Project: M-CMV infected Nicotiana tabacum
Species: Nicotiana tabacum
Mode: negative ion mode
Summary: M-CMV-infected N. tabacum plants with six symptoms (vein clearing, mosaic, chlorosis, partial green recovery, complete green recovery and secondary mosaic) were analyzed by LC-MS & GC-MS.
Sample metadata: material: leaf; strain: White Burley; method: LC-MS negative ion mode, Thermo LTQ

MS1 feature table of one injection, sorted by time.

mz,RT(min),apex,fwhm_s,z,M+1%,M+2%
585.1,3.58,1.3e3,3,-,-,-
978.8,3.58,7.3e2,7,-,-,-
239.0,3.59,4.1e3,4,1,23,-
519.1,3.59,1.8e3,3,-,-,-
608.5,3.59,9.8e2,2,-,-,-
731.2,3.59,8.6e2,5,-,-,-
522.3,3.59,8.5e2,6,-,-,-
573.3,3.59,6.6e2,6,-,-,-
312.3,3.59,6.4e2,10,-,-,-
980.3,3.59,6.2e2,3,-,-,-
449.3,3.60,5.0e3,3,1,25,-
220.9,3.60,4.3e3,3,-,-,-
518.1,3.60,1.2e3,5,-,-,-
600.4,3.60,8.5e2,4,-,-,-
430.3,3.60,8.2e2,5,-,-,-
598.2,3.60,7.7e2,8,-,-,-
469.4,3.60,6.6e2,7,-,-,-
451.3,3.61,1.7e3,4,-,-,-
652.2,3.61,1.6e3,3,-,-,-
436.2,3.61,8.8e2,3,-,-,-
857.3,3.61,7.6e2,3,-,-,-
938.9,3.61,7.4e2,5,-,-,-
789.2,3.62,4.7e3,2,1,41,14
865.3,3.62,1.8e3,3,1,74,-
373.2,3.62,1.5e3,3,-,-,-
327.3,3.62,1.4e3,2,-,-,-
811.3,3.62,1.3e3,3,1,49,24
455.1,3.62,1.3e3,5,-,-,-
833.4,3.62,1.2e3,4,-,-,-
834.5,3.62,1.1e3,4,-,-,-
657.4,3.62,1.0e3,5,1,49,-
864.6,3.62,8.9e2,7,-,-,-
557.3,3.62,7.8e2,13,-,-,-
328.4,3.62,7.4e2,5,-,-,-
323.2,3.62,6.7e2,5,-,-,-
400.5,3.62,6.3e2,8,-,-,-
579.2,3.63,1.8e3,3,1,39,-
642.1,3.63,1.5e3,3,-,-,-
566.3,3.63,1.1e3,3,1,45,-
597.8,3.63,1.0e3,4,-,-,-
809.5,3.63,6.3e2,4,-,-,-
540.8,3.63,2.3e3,2,-,-,-
479.2,3.63,2.2e3,2,1,23,-
371.3,3.63,1.9e3,3,-,-,-
456.3,3.63,1.6e3,3,-,-,-
643.2,3.63,1.0e3,5,1,55,-
379.3,3.63,1.0e3,4,-,-,-
495.2,3.63,9.9e2,2,-,-,-
474.4,3.63,8.1e2,3,-,-,-
925.3,3.63,7.7e2,5,-,-,-
914.2,3.63,7.4e2,5,-,-,-
563.0,3.63,6.8e2,6,-,-,-
497.3,3.63,6.7e2,7,-,-,-
520.1,3.64,4.9e3,2,1,25,-
601.0,3.64,4.0e3,2,-,-,-
915.0,3.64,2.8e3,2,-,-,-
493.1,3.64,1.9e3,3,-,-,-
541.2,3.64,1.5e3,4,1,44,-
331.3,3.64,1.5e3,2,-,-,-
410.5,3.64,1.3e3,5,-,-,-
494.1,3.64,1.2e3,2,-,-,-
953.5,3.64,9.8e2,7,-,-,-
787.4,3.64,8.5e2,2,-,-,-
496.3,3.64,8.1e2,3,-,-,-
455.4,3.64,7.4e2,8,-,-,-
391.4,3.65,1.9e3,3,1,24,-
444.5,3.65,1.7e3,2,1,25,-
393.3,3.65,1.6e3,3,-,-,-
468.4,3.65,1.5e3,2,-,-,-
443.4,3.65,9.7e2,5,-,-,-
953.1,3.65,8.3e2,4,-,-,-
531.3,3.65,8.2e2,3,-,-,-
512.4,3.65,6.9e2,21,-,-,-
576.7,3.65,6.6e2,5,-,-,-
859.0,3.66,3.5e3,3,-,-,-
856.7,3.66,3.5e3,2,-,-,-
415.3,3.66,2.8e3,3,1,26,-
883.3,3.66,2.0e3,2,-,-,-
842.4,3.66,1.6e3,4,-,-,-
291.2,3.66,1.5e3,2,-,-,-
401.3,3.66,1.1e3,5,-,-,-
470.4,3.66,7.6e2,6,-,-,-
758.4,3.66,6.9e2,3,-,-,-
883.9,3.67,3.1e3,3,1,72,-
736.4,3.67,1.0e3,4,1,47,-
389.4,3.67,9.9e2,4,-,-,-
855.5,3.67,6.7e2,6,-,-,-
221.1,3.68,3.2e3,3,-,-,-
585.3,3.68,1.7e3,3,1,52,-
258.3,3.68,1.0e3,2,-,-,-
559.4,3.68,9.5e2,2,-,-,-
192.3,3.68,9.1e2,17,-,-,-
446.4,3.68,9.0e2,3,-,-,-
289.3,3.68,8.6e2,3,-,-,-
685.7,3.68,6.6e2,7,-,-,-
720.3,3.68,3.7e3,3,1,40,27
499.1,3.68,2.0e3,2,1,33,-
742.4,3.68,1.4e3,4,1,45,-
806.5,3.68,7.0e2,7,-,-,-
560.3,3.68,6.9e2,2,-,-,-
324.2,3.68,6.7e2,3,-,-,-
780.2,3.68,6.6e2,3,-,-,-
584.5,3.68,6.1e2,9,-,-,-
851.3,3.69,4.7e3,3,1,44,-
634.5,3.69,1.3e3,3,1,61,-
688.3,3.69,1.3e3,3,1,57,-
349.1,3.69,1.2e3,5,-,-,-
420.3,3.69,9.3e2,2,-,-,-
687.5,3.69,9.3e2,3,-,-,-
426.3,3.70,1.7e3,3,1,37,-
387.2,3.70,1.7e3,4,-,-,-
481.3,3.70,1.5e3,7,1,46,-
350.2,3.70,8.4e2,6,-,-,-
517.4,3.71,1.4e3,3,-,-,-
435.2,3.72,2.0e3,3,1,29,-
906.2,3.72,7.9e2,10,-,-,-
714.4,3.73,2.8e3,5,1,56,23
509.4,3.73,1.1e3,2,-,-,-
343.2,3.73,1.1e3,5,-,-,-
371.2,3.73,3.2e3,3,-,-,-
714.3,3.73,2.8e3,3,1,55,23
341.2,3.73,2.1e3,5,-,-,-
891.1,3.73,2.0e3,2,1,48,22
425.3,3.73,1.5e3,3,-,-,-
339.2,3.73,1.2e3,3,-,-,-
463.4,3.73,1.1e3,9,1,48,-
405.3,3.74,2.3e3,4,-,-,-
321.2,3.75,3.1e3,3,1,20,22
600.3,3.75,1.9e3,3,1,47,-
744.0,3.75,6.4e2,3,-,-,-
317.5,3.75,6.1e2,15,-,-,-
253.2,3.76,2.2e3,3,-,-,-
449.3,3.76,2.0e3,3,1,31,-
391.2,3.76,1.7e3,3,1,25,-
965.4,3.76,1.6e3,2,-,-,-
841.3,3.76,1.2e3,3,-,-,-
403.3,3.76,1.1e3,2,-,-,-
404.5,3.76,8.2e2,3,-,-,-
353.1,3.76,7.3e2,5,-,-,-
703.5,3.76,6.8e2,4,-,-,-
787.5,3.76,6.7e2,3,-,-,-
409.3,3.76,6.5e2,10,-,-,-
513.3,3.76,6.3e2,11,-,-,-
587.5,3.77,1.2e3,2,1,43,-
809.5,3.77,9.0e2,3,-,-,-
850.7,3.77,8.2e2,7,-,-,-
937.5,3.77,7.8e2,9,-,-,-
791.5,3.77,7.2e2,8,-,-,-
316.4,3.77,6.2e2,13,-,-,-
576.3,3.78,7.4e2,4,-,-,-
495.3,3.78,6.2e2,4,-,-,-
289.2,3.78,3.4e3,2,-,-,-
517.3,3.78,3.4e3,2,1,37,-
535.4,3.78,1.7e3,3,-,-,-
90.0,3.78,1.5e3,4,-,-,-
327.2,3.78,1.2e3,3,-,-,-
785.3,3.78,1.1e3,2,1,78,-
437.3,3.78,8.6e2,7,-,-,-
645.2,3.78,6.3e2,7,-,-,-
444.3,3.78,6.1e2,5,-,-,-
387.2,3.79,3.0e3,2,1,38,-
698.4,3.79,2.3e3,2,-,-,-
533.3,3.79,1.9e3,2,1,28,-
696.4,3.79,1.7e3,2,1,54,-
325.2,3.79,1.6e3,2,-,-,-
503.3,3.79,7.1e2,3,-,-,-
478.4,3.79,6.3e2,14,-,-,-
415.3,3.80,4.8e3,2,1,27,-
820.4,3.80,4.0e3,4,-,-,-
775.4,3.80,2.3e3,2,1,52,19
984.2,3.80,2.1e3,2,1,20,-
281.3,3.80,1.7e3,4,-,-,-
632.3,3.80,8.1e2,5,-,-,-
417.2,3.81,2.8e3,3,-,-,-
341.3,3.81,1.8e3,3,-,-,-
502.3,3.81,1.2e3,2,-,-,-
870.4,3.81,1.0e3,4,-,-,-
441.3,3.81,9.0e2,3,-,-,-
439.2,3.81,8.6e2,4,-,-,-
864.5,3.82,2.7e3,3,1,58,-
897.8,3.82,2.7e3,3,1,43,-
873.2,3.82,2.0e3,2,1,43,20
825.4,3.82,1.7e3,3,-,-,-
879.3,3.82,1.6e3,3,1,43,-
901.2,3.82,9.1e2,3,1,49,-
863.6,3.82,8.9e2,2,-,-,-
848.4,3.82,8.0e2,6,-,-,-
365.3,3.82,7.0e2,2,-,-,-
918.4,3.82,6.9e2,4,-,-,-
470.7,3.82,6.6e2,3,-,-,-
339.3,3.83,2.0e3,2,1,29,-
686.3,3.83,1.5e3,3,-,-,-
402.3,3.83,1.1e3,3,-,-,-
847.3,3.83,8.9e2,2,-,-,-
872.5,3.83,7.8e2,5,-,-,-
307.3,3.83,6.6e2,7,-,-,-
878.5,3.83,6.5e2,4,-,-,-
357.2,3.83,4.2e3,2,-,-,-
636.5,3.83,1.9e3,3,1,45,-
884.4,3.83,1.6e3,2,-,-,-
371.2,3.84,2.1e3,4,-,-,-
461.4,3.84,1.2e3,4,-,-,-
321.2,3.84,9.1e2,4,-,-,-
313.2,3.84,7.5e2,7,-,-,-
867.3,3.84,6.8e2,9,-,-,-
643.2,3.84,6.0e2,3,-,-,-
793.4,3.85,3.4e3,3,-,-,-
469.2,3.85,2.5e3,2,-,-,-
632.5,3.85,2.0e3,2,1,43,-
325.2,3.85,1.7e3,3,-,-,-
521.2,3.85,1.1e3,4,-,-,-
315.4,3.85,8.5e2,5,-,-,-
108.1,3.85,7.2e2,58,-,-,-
432.1,3.86,3.5e3,2,1,43,-
405.3,3.86,3.2e3,2,1,25,-
527.3,3.86,1.9e3,2,1,31,-
412.3,3.86,1.7e3,2,-,-,-
407.3,3.86,1.5e3,2,-,-,-
740.3,3.86,1.3e3,4,-,-,-
434.3,3.86,1.2e3,2,-,-,-
431.3,3.86,1.1e3,5,-,-,-
447.2,3.86,8.5e2,3,-,-,-
348.2,3.86,7.9e2,1,-,-,-
355.3,3.86,7.3e2,3,-,-,-
423.3,3.86,7.3e2,9,-,-,-
391.2,3.87,3.0e3,3,1,27,-
288.2,3.87,2.4e3,2,-,-,-
654.9,3.87,2.1e3,2,-,-,-
515.2,3.87,1.8e3,2,1,36,-
295.3,3.87,1.5e3,2,-,-,-
452.4,3.87,1.1e3,2,-,-,-
463.3,3.87,1.0e3,4,-,-,-
418.0,3.87,9.1e2,2,-,-,-
774.2,3.87,8.9e2,3,-,-,-
301.2,3.87,6.9e2,3,-,-,-
453.3,3.87,4.8e3,2,1,30,-
519.3,3.87,3.4e3,4,1,30,-
468.4,3.87,1.9e3,3,-,-,-
475.3,3.87,1.7e3,2,-,-,-
822.4,3.87,1.6e3,3,-,-,-
587.2,3.87,1.1e3,3,1,38,-
843.5,3.87,6.3e2,5,-,-,-
472.4,3.88,2.6e3,3,-,-,-
537.5,3.88,1.3e3,3,1,48,-
356.4,3.88,1.1e3,4,-,-,-
482.3,3.88,7.3e2,15,-,-,-
844.4,3.88,6.3e2,6,-,-,-
894.6,3.88,6.0e2,4,-,-,-
827.5,3.89,1.4e3,5,1,64,-
312.3,3.89,1.3e3,2,-,-,-
272.4,3.89,1.1e3,5,-,-,-
862.3,3.89,8.2e2,3,1,60,-
402.5,3.89,6.7e2,4,-,-,-
850.5,3.89,6.5e2,3,-,-,-
659.4,3.90,1.1e3,7,-,-,-
377.2,3.90,9.5e2,9,-,-,-
258.8,3.90,8.9e2,4,-,-,-
457.1,3.90,6.6e2,8,-,-,-
860.2,3.91,1.2e3,3,1,59,-
247.1,3.91,9.2e2,5,-,-,-
647.3,3.91,6.2e2,4,-,-,-
378.3,3.91,6.1e2,10,-,-,-
146.0,3.92,4.8e3,86,-,-,-
600.3,3.92,1.0e3,2,-,-,-
627.1,3.92,9.3e2,3,-,-,-
386.9,3.92,7.4e2,4,-,-,-
514.6,3.92,6.6e2,5,-,-,-
388.6,3.92,6.2e2,6,-,-,-
86.3,3.92,1.8e3,10,-,-,-
382.2,3.92,8.9e2,2,-,-,-
629.0,3.92,8.7e2,4,-,-,-
278.3,3.92,8.3e2,3,-,-,-
452.5,3.92,6.9e2,5,-,-,-
906.4,3.93,2.5e3,2,1,63,21
967.7,3.93,1.9e3,2,1,50,-
519.4,3.93,1.7e3,3,-,-,-
481.3,3.93,1.5e3,6,-,-,-
467.4,3.93,1.4e3,3,-,-,-
419.4,3.93,1.1e3,6,1,40,-
272.9,3.93,9.0e2,9,-,-,-
490.7,3.93,8.9e2,5,-,-,-
334.2,3.93,7.8e2,2,-,-,-
905.3,3.93,7.1e2,3,-,-,-
527.4,3.93,7.1e2,2,-,-,-
642.8,3.93,6.7e2,5,-,-,-
425.0,3.94,4.1e3,2,1,27,-
250.4,3.94,2.4e3,5,-,-,-
249.1,3.94,2.2e3,3,-,-,-
601.3,3.94,1.4e3,4,-,-,-
201.1,3.94,1.2e3,6,-,-,-
468.6,3.94,1.2e3,5,-,-,-
424.3,3.94,1.1e3,3,-,-,-
966.5,3.94,9.5e2,2,-,-,-
206.3,3.94,8.8e2,10,-,-,-
485.2,3.94,8.7e2,4,-,-,-
400.6,3.94,7.7e2,10,-,-,-
552.4,3.94,6.7e2,10,-,-,-
487.3,3.94,6.0e2,9,-,-,-
300.3,3.95,8.4e2,3,-,-,-
496.4,3.95,7.3e2,5,-,-,-
445.4,3.95,6.3e2,11,-,-,-
598.4,3.95,6.0e2,4,-,-,-
280.6,3.96,9.1e2,20,-,-,-
685.2,3.96,6.7e2,9,-,-,-
837.4,3.97,2.8e3,4,1,57,-
421.3,3.97,6.9e2,9,-,-,-
515.1,3.97,1.3e3,3,-,-,-
375.3,3.97,8.9e2,6,-,-,-
450.3,3.97,8.5e2,3,-,-,-
549.3,3.97,7.5e2,9,-,-,-
575.4,3.97,7.1e2,4,-,-,-
811.5,3.97,6.2e2,11,-,-,-
841.3,3.98,2.8e3,2,1,43,-
409.3,3.98,2.2e3,3,1,43,-
785.3,3.98,1.7e3,2,1,73,-
863.3,3.98,1.6e3,3,1,55,-
517.3,3.98,1.3e3,3,-,-,-
469.2,3.98,1.3e3,3,-,-,-
867.5,3.98,1.0e3,2,-,-,-
578.1,3.98,9.7e2,2,-,-,-
625.3,3.98,9.6e2,3,-,-,-
879.3,3.98,9.2e2,3,1,58,-
499.2,3.98,9.0e2,6,-,-,-
857.2,3.98,8.8e2,3,1,75,-
491.5,3.98,8.0e2,5,-,-,-
634.5,3.99,4.4e3,3,1,35,-
805.5,3.99,4.2e3,2,1,49,-
997.3,3.99,3.0e3,3,1,35,-
849.4,3.99,2.7e3,2,1,53,-
489.4,3.99,2.6e3,3,1,42,-
533.4,3.99,2.2e3,3,1,51,-
405.2,3.99,1.7e3,3,-,-,-
432.2,3.99,1.4e3,3,-,-,-
840.8,3.99,8.8e2,6,-,-,-
317.0,3.99,8.2e2,12,-,-,-
385.2,3.99,6.8e2,11,-,-,-
513.4,3.99,6.8e2,12,-,-,-
469.6,3.99,6.7e2,4,-,-,-
386.5,3.99,6.2e2,9,-,-,-
387.2,4.00,2.3e3,4,1,28,-
265.3,4.00,9.8e2,3,-,-,-
374.2,4.00,8.5e2,3,-,-,-
423.1,4.00,6.1e2,7,-,-,-
889.1,4.01,4.4e3,5,1,67,-
655.4,4.01,1.5e3,3,-,-,-
656.4,4.01,1.2e3,4,-,-,-
422.3,4.01,9.1e2,4,-,-,-
474.5,4.02,4.8e3,3,1,31,16
485.0,4.02,1.9e3,2,1,35,-
974.3,4.02,1.0e3,4,-,-,-
754.5,4.02,6.9e2,2,-,-,-
835.4,4.02,1.8e3,3,-,-,-
491.3,4.03,1.6e3,6,1,48,-
434.1,4.03,1.5e3,2,-,-,-
673.2,4.03,1.3e3,3,1,58,-
407.2,4.03,1.3e3,4,-,-,-
391.3,4.03,1.3e3,4,-,-,-
477.2,4.03,1.2e3,4,-,-,-
743.1,4.03,1.1e3,4,1,41,-
435.3,4.03,9.6e2,4,1,45,-
417.3,4.03,8.2e2,5,-,-,-
520.5,4.03,7.9e2,2,-,-,-
654.8,4.03,6.8e2,5,-,-,-
393.2,4.04,1.9e3,4,-,-,-
451.3,4.04,1.2e3,5,1,27,-
455.1,4.04,1.0e3,6,-,-,-
237.2,4.04,8.5e2,3,-,-,-
607.5,4.04,8.0e2,3,-,-,-
498.6,4.04,6.8e2,3,-,-,-
865.2,4.04,6.7e2,3,-,-,-
395.2,4.05,4.4e3,2,1,21,-
577.5,4.05,1.6e3,9,1,34,-
852.4,4.05,1.3e3,2,1,44,-
585.1,4.05,8.3e2,16,1,48,-
597.2,4.05,8.0e2,9,-,-,-
833.4,4.05,7.1e2,5,-,-,-
681.3,4.05,6.3e2,7,-,-,-
418.4,4.05,6.1e2,2,-,-,-
470.4,4.06,3.6e3,4,1,37,-
265.1,4.06,3.4e3,2,1,27,24
517.4,4.06,2.9e3,2,1,27,-
837.4,4.06,2.0e3,2,1,74,-
599.5,4.06,8.7e2,3,1,50,-
561.4,4.06,6.8e2,3,-,-,-
305.2,4.06,6.6e2,6,-,-,-
453.2,4.07,1.7e3,2,1,35,-
264.2,4.07,1.6e3,2,-,-,-
516.2,4.07,1.2e3,1,-,-,-
326.1,4.07,1.0e3,4,-,-,-
665.3,4.07,8.5e2,2,-,-,-
348.9,4.07,7.8e2,3,-,-,-
967.3,4.07,1.6e3,5,1,54,-
769.5,4.07,1.1e3,3,1,58,-
340.3,4.07,1.1e3,5,-,-,-
303.2,4.07,9.5e2,3,-,-,-
651.4,4.07,7.5e2,3,1,53,-
325.3,4.08,2.3e3,5,-,-,-
715.0,4.08,1.3e3,5,1,50,-
551.3,4.08,7.8e2,5,-,-,-
246.1,4.08,6.9e2,8,-,-,-
